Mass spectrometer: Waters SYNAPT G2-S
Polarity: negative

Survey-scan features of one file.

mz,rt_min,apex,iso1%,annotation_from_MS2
195.051,0.70,9.6e4,-,
135.030,0.70,4.5e4,-,
181.072,0.70,6.3e3,-,
154.062,0.70,2.0e3,-,
179.056,0.77,8.5e4,-,C6H11O6-
189.004,0.77,6.7e3,-,
205.035,0.77,5.5e3,-,
127.004,0.77,5.0e3,-,
300.039,0.77,4.5e3,-,
101.024,0.77,2.3e3,-,
254.981,0.85,9.3e4,-,C6H7O9S-
216.909,0.85,3.4e4,-,
155.000,0.85,2.5e4,-,
175.025,0.85,2.2e4,-,
264.988,0.85,2.1e4,-,
124.008,0.85,1.1e4,-,
194.928,0.85,7.3e3,-,
190.017,0.85,2.8e3,-,
115.004,0.85,2.1e3,-,
191.020,0.91,1.7e6,5,
111.009,0.91,8.2e5,4,
173.009,0.91,7.2e4,6,
129.019,0.91,4.9e4,6,
147.030,0.91,9.5e3,-,
405.027,0.99,6.6e4,-,
310.968,0.99,2.5e4,-,
188.002,0.99,2.3e4,-,
128.035,0.99,1.7e4,-,
427.009,0.99,1.1e4,-,
332.951,0.99,9.8e3,-,
424.047,0.99,6.8e3,-,
381.029,0.99,5.6e3,-,
108.045,0.99,3.7e3,-,
348.924,0.99,2.4e3,-,
387.017,1.05,1.5e4,-,
268.996,1.05,7.1e3,-,
292.958,1.05,2.9e3,-,
189.040,1.10,3.2e4,-,
249.007,1.10,6.8e3,-,
281.027,1.10,3.7e3,-,
133.050,1.10,2.5e3,-,
222.991,1.18,1.8e5,6,
204.981,1.18,1.3e4,-,
302.051,1.18,1.3e4,-,
240.051,1.18,1.2e4,-,
180.066,1.18,9.7e3,-,
342.043,1.18,6.5e3,-,
320.061,1.18,5.3e3,-,
418.108,1.18,3.5e3,22,
342.940,1.18,3.2e3,-,
159.066,1.18,2.2e3,-,
115.003,1.18,1.9e3,-,
286.103,1.18,1.8e3,-,
190.965,1.24,2.1e4,-,
263.022,1.24,2.0e4,11,
221.066,1.24,9.7e3,-,
147.030,1.24,7.4e3,10,
157.014,1.24,3.9e3,-,
257.077,1.24,3.5e3,-,
301.054,1.24,2.1e3,-,
287.040,1.24,2.0e3,-,
192.981,1.32,1.5e5,-,C5H5O6S-
197.068,1.32,1.8e4,-,
211.047,1.32,2.9e3,-,
289.055,1.32,2.3e3,-,
183.052,1.32,2.1e3,-,
324.072,1.38,8.1e4,14,
161.045,1.38,1.3e4,-,
188.986,1.38,9.7e3,-,C6H5O5S-
113.024,1.38,7.5e3,-,
175.024,1.38,6.6e3,-,
444.023,1.38,5.8e3,-,
392.058,1.38,5.5e3,-,
346.054,1.38,2.9e3,-,
232.028,1.46,2.0e4,-,C8H10NO5S-
188.002,1.46,1.5e4,-,
280.028,1.46,1.5e4,-,
450.101,1.46,3.4e3,-,
329.048,1.46,3.1e3,-,
229.069,1.46,3.0e3,-,
267.072,1.46,2.2e3,-,
152.071,1.46,2.1e3,-,
319.066,1.52,5.1e4,12,
142.051,1.52,1.4e4,9,
341.048,1.52,5.1e3,-,
163.061,1.52,4.8e3,-,
320.934,1.52,4.4e3,-,
439.017,1.52,2.9e3,-,
103.040,1.52,2.8e3,-,
250.039,1.52,2.2e3,-,
215.103,1.58,4.6e4,-,
204.981,1.58,3.0e4,8,C6H5O6S-
138.056,1.58,2.5e4,-,
125.024,1.58,6.1e3,-,
143.035,1.58,2.1e3,-,
383.118,1.65,1.0e5,13,
234.992,1.65,1.1e4,-,
205.035,1.65,7.5e3,8,
405.102,1.65,5.6e3,-,
265.092,1.65,4.3e3,-,
503.069,1.65,3.0e3,-,
213.088,1.65,2.8e3,-,
289.056,1.65,2.7e3,-,
181.037,1.71,5.5e5,-,
354.082,1.71,1.8e4,-,
129.019,1.71,3.8e3,-,
246.044,1.71,2.2e3,-,
165.042,1.79,3.2e5,-,
264.054,1.79,5.8e4,-,
197.045,1.79,2.7e4,-,
340.067,1.79,1.6e4,-,
263.022,1.79,1.0e4,-,
291.017,1.79,7.4e3,-,
180.012,1.79,4.2e3,-,
315.071,1.79,3.6e3,-,
387.092,1.79,2.8e3,-,
417.103,1.79,1.9e3,-,
227.997,1.85,1.4e5,8,
246.007,1.85,3.8e4,-,
301.056,1.85,2.6e4,-,
329.086,1.85,2.5e4,-,
166.051,1.85,1.1e4,-,
355.088,1.85,9.0e3,-,
148.040,1.85,8.2e3,-,
128.035,1.85,7.4e3,-,
147.066,1.85,6.0e3,-,
164.035,1.85,4.5e3,-,
365.050,1.85,3.4e3,-,
124.040,1.85,3.0e3,-,
431.119,1.85,2.9e3,-,
152.035,1.85,2.8e3,-,
241.976,1.85,2.7e3,-,
445.096,1.85,2.5e3,-,
433.129,1.85,1.9e3,-,
206.997,1.93,5.0e5,-,
278.070,1.93,3.3e4,-,
393.103,1.93,3.3e4,-,
377.144,1.93,3.0e4,18,
258.007,1.93,1.3e4,-,
358.085,1.93,9.1e3,-,
393.139,1.93,5.2e3,-,
183.030,1.93,4.2e3,-,
391.123,1.93,3.5e3,-,
401.107,1.93,3.2e3,-,
429.102,1.93,2.8e3,-,
131.035,1.93,2.8e3,-,
355.066,1.93,2.4e3,-,
246.991,1.99,1.3e5,-,C8H7O7S-
218.997,1.99,1.1e5,-,
195.051,1.99,7.4e4,-,
204.981,1.99,5.4e4,-,
167.035,1.99,3.3e4,-,
233.012,1.99,2.3e4,10,
147.032,1.99,2.0e4,-,
125.024,1.99,1.9e4,-,
354.083,1.99,8.9e3,-,
307.103,1.99,8.8e3,-,
153.019,1.99,8.5e3,-,
260.023,1.99,7.5e3,-,
343.102,1.99,6.0e3,-,
353.087,1.99,5.3e3,-,
146.025,1.99,4.0e3,-,
277.038,1.99,3.4e3,-,
272.023,1.99,3.1e3,-,
389.108,1.99,2.9e3,-,
375.129,2.05,6.0e5,-,C16H23O10-
370.077,2.05,5.8e5,-,
194.046,2.05,2.3e5,-,
137.024,2.05,1.5e5,6,
216.981,2.05,1.1e5,-,
230.997,2.05,1.1e5,-,
324.072,2.05,8.9e4,-,
361.150,2.05,8.8e4,17,
150.056,2.05,8.3e4,-,
230.013,2.05,5.5e4,-,
258.044,2.05,2.5e4,-,
258.991,2.05,1.6e4,-,
413.108,2.05,1.6e4,-,
363.164,2.05,1.5e4,-,
151.040,2.05,1.4e4,-,
397.111,2.05,1.4e4,-,
232.976,2.05,1.3e4,-,
267.098,2.05,1.2e4,-,
292.085,2.05,6.7e3,-,
427.123,2.05,5.9e3,-,
415.123,2.05,5.3e3,-,
162.022,2.05,3.2e3,-,
224.056,2.05,2.8e3,-,
431.154,2.05,2.8e3,-,
290.069,2.05,2.6e3,-,
188.986,2.13,2.3e6,-,C6H5O5S-
109.029,2.13,3.3e5,-,
303.017,2.13,1.0e5,-,
313.055,2.13,8.8e4,-,
121.029,2.13,3.2e4,-,
305.032,2.13,1.8e4,-,
543.133,2.13,1.3e4,29,
285.145,2.13,6.9e3,-,
179.034,2.13,3.6e3,-,
373.076,2.13,3.1e3,-,
387.127,2.13,2.2e3,-,
261.007,2.19,5.5e5,8,
273.007,2.19,2.8e5,-,C10H9O7S-
193.050,2.19,6.8e4,-,
359.133,2.19,3.3e4,16,
181.050,2.19,3.0e4,-,
367.102,2.19,2.8e4,-,
289.038,2.19,2.2e4,-,
247.028,2.19,1.8e4,-,
304.085,2.19,1.7e4,-,
163.040,2.19,1.2e4,-,
201.113,2.19,1.1e4,-,
277.002,2.19,8.5e3,-,
211.061,2.19,7.3e3,-,
415.160,2.19,6.5e3,-,
341.087,2.19,6.1e3,-,
445.207,2.19,5.2e3,22,
137.061,2.19,4.1e3,-,
135.045,2.19,3.6e3,-,
149.060,2.19,3.4e3,-,
333.118,2.19,2.6e3,-,
381.082,2.19,1.9e3,-,
411.092,2.19,1.8e3,-,
172.991,2.28,4.6e5,-,
369.082,2.28,8.1e4,-,
245.012,2.28,3.4e4,-,
369.028,2.28,2.3e4,-,
345.155,2.28,2.2e4,-,
160.040,2.28,1.1e4,-,
255.088,2.28,7.5e3,-,
220.061,2.28,4.6e3,-,
385.113,2.28,4.6e3,-,
259.118,2.28,3.7e3,-,
399.128,2.28,3.4e3,25,
429.138,2.28,3.2e3,-,
425.108,2.28,2.7e3,-,
399.092,2.28,2.0e3,-,
419.154,2.28,2.0e3,-,
405.175,2.28,1.9e3,-,
212.003,2.34,6.2e6,-,
218.997,2.34,2.1e5,-,
275.022,2.34,1.6e5,9,
203.002,2.34,5.5e4,-,
215.002,2.34,2.7e4,-,
371.097,2.34,1.2e4,20,
306.101,2.34,3.3e3,-,
178.051,2.42,2.5e6,8,C9H8NO3-
263.104,2.42,1.7e6,-,Phenylacetylglutamine; C13H16N2O4 [M-H]-
145.062,2.42,4.3e5,-,
383.044,2.42,4.6e4,16,
113.024,2.42,2.8e4,-,
399.165,2.42,2.0e4,19,
326.088,2.42,1.9e4,-,
250.072,2.42,1.9e4,-,
162.056,2.42,1.7e4,-,
412.106,2.42,1.7e4,-,
128.035,2.42,9.4e3,-,
167.036,2.42,6.0e3,-,
355.102,2.42,5.6e3,-,
469.134,2.42,4.6e3,-,
217.108,2.42,4.0e3,-,
206.082,2.42,3.8e3,-,
361.113,2.42,3.6e3,-,
165.056,2.42,2.8e3,-,
287.023,2.48,6.9e5,-,
241.119,2.48,1.2e5,-,
367.103,2.48,8.1e4,17,C17H19O9-
207.066,2.48,3.9e4,-,
175.025,2.48,3.4e4,7,
401.181,2.48,2.9e4,20,
373.113,2.48,2.8e4,-,
357.119,2.48,2.6e4,16,
137.025,2.48,1.7e4,-,
395.096,2.48,6.8e3,-,
403.160,2.48,4.9e3,24,
443.191,2.48,4.6e3,-,
401.144,2.48,4.3e3,-,
347.134,2.48,3.6e3,-,
393.079,2.48,3.4e3,-,
197.082,2.48,2.2e3,-,
285.007,2.48,2.2e3,-,
230.013,2.54,7.8e5,-,
261.044,2.54,2.1e4,-,
371.134,2.54,1.2e4,-,
195.066,2.54,9.7e3,-,
415.033,2.54,9.0e3,-,
429.212,2.54,4.9e3,-,
419.191,2.54,4.4e3,19,
197.129,2.54,3.2e3,-,
320.117,2.54,3.0e3,-,
369.117,2.54,2.5e3,-,
131.036,2.54,2.3e3,-,
271.028,2.62,4.9e4,-,
193.035,2.62,2.5e4,-,
259.028,2.62,2.4e4,-,
257.012,2.62,1.4e4,-,
403.196,2.62,1.1e4,-,
299.077,2.62,7.4e3,-,
455.154,2.62,5.7e3,-,
368.080,2.62,5.6e3,-,
177.056,2.62,4.6e3,-,
311.076,2.62,4.0e3,-,
285.134,2.62,2.3e3,-,
341.123,2.68,2.4e4,-,
343.139,2.68,2.3e4,-,C16H23O8-
215.092,2.68,6.9e3,-,
199.097,2.68,5.5e3,-,
441.138,2.68,3.2e3,-,
237.075,2.68,3.1e3,-,
416.165,2.68,3.0e3,-,
225.113,2.68,2.8e3,-,
331.103,2.68,2.6e3,-,
183.103,2.68,2.3e3,-,
243.124,2.68,2.2e3,-,
116.928,2.68,2.0e3,-,
203.002,2.76,8.5e5,6,C7H7O5S-
123.045,2.76,8.8e4,-,
345.155,2.76,8.3e4,14,
350.088,2.76,8.0e4,-,
230.997,2.76,5.5e4,-,
151.040,2.76,1.9e4,-,
447.223,2.76,1.0e4,-,
349.150,2.76,9.2e3,-,
421.171,2.76,3.7e3,-,
363.129,2.76,2.6e3,-,
187.097,2.82,1.3e5,-,
187.008,2.90,6.7e6,12,C7H7O4S-
107.050,2.90,6.6e5,6,
397.003,2.90,4.1e5,13,
427.197,2.90,2.7e4,23,
182.082,2.90,6.3e3,-,
173.082,2.90,2.5e3,-,
351.070,2.90,2.1e3,-,
217.018,2.95,1.7e4,-,
137.025,2.95,7.0e3,-,
397.150,2.95,2.5e3,-,
273.007,3.01,1.8e4,-,
373.113,3.01,7.9e3,-,
195.065,3.01,2.2e3,-,
403.196,3.09,2.1e4,19,
375.129,3.09,1.9e4,-,
401.142,3.09,1.5e4,-,
447.222,3.09,1.3e4,20,
145.062,3.09,1.2e4,-,
429.212,3.09,1.0e4,20,
368.080,3.09,8.0e3,-,
383.097,3.09,6.2e3,-,
281.114,3.09,3.9e3,-,
233.012,3.09,2.9e3,-,
401.181,3.15,4.8e4,19,
431.227,3.15,1.5e4,-,
283.028,3.15,1.3e4,-,
165.056,3.15,6.7e3,-,
397.112,3.15,5.9e3,-,
178.051,3.15,4.0e3,13,
263.103,3.15,3.9e3,19,
469.168,3.15,3.9e3,-,
237.075,3.15,2.4e3,-,
205.051,3.15,2.1e3,-,
439.123,3.15,2.0e3,-,
147.046,3.15,1.9e3,-,
239.090,3.23,1.4e4,-,
497.236,3.23,8.6e3,-,
478.171,3.23,8.0e3,27,
349.149,3.23,5.5e3,-,
289.038,3.23,4.1e3,-,
299.160,3.23,2.5e3,-,
357.118,3.23,2.4e3,-,
299.022,3.23,2.3e3,-,
171.102,3.23,2.3e3,-,
203.128,3.23,2.2e3,-,
371.132,3.23,2.0e3,-,
229.017,3.29,1.3e4,-,
212.002,3.29,1.0e4,-,
321.155,3.29,6.2e3,-,
523.216,3.29,4.6e3,-,
201.113,3.29,2.9e3,-,
393.119,3.29,2.7e3,-,
405.119,3.29,2.3e3,-,
381.117,3.29,2.3e3,-,
439.159,3.37,3.9e4,20,
525.232,3.37,2.0e4,-,
267.134,3.37,1.1e4,13,
369.117,3.37,9.2e3,-,
236.092,3.37,5.9e3,-,
441.173,3.37,5.2e3,-,
303.053,3.37,4.8e3,-,
495.223,3.37,4.4e3,-,
243.123,3.37,3.6e3,-,
461.141,3.37,3.3e3,-,
341.124,3.37,3.0e3,-,
285.133,3.37,2.7e3,-,
421.207,3.37,2.5e3,-,
507.147,3.37,2.1e3,-,
204.066,3.43,3.2e4,-,C11H10NO3-
369.081,3.43,5.9e3,-,
193.050,3.43,5.4e3,-,
335.152,3.43,4.5e3,-,
339.071,3.43,4.1e3,-,
195.066,3.43,2.2e3,-,
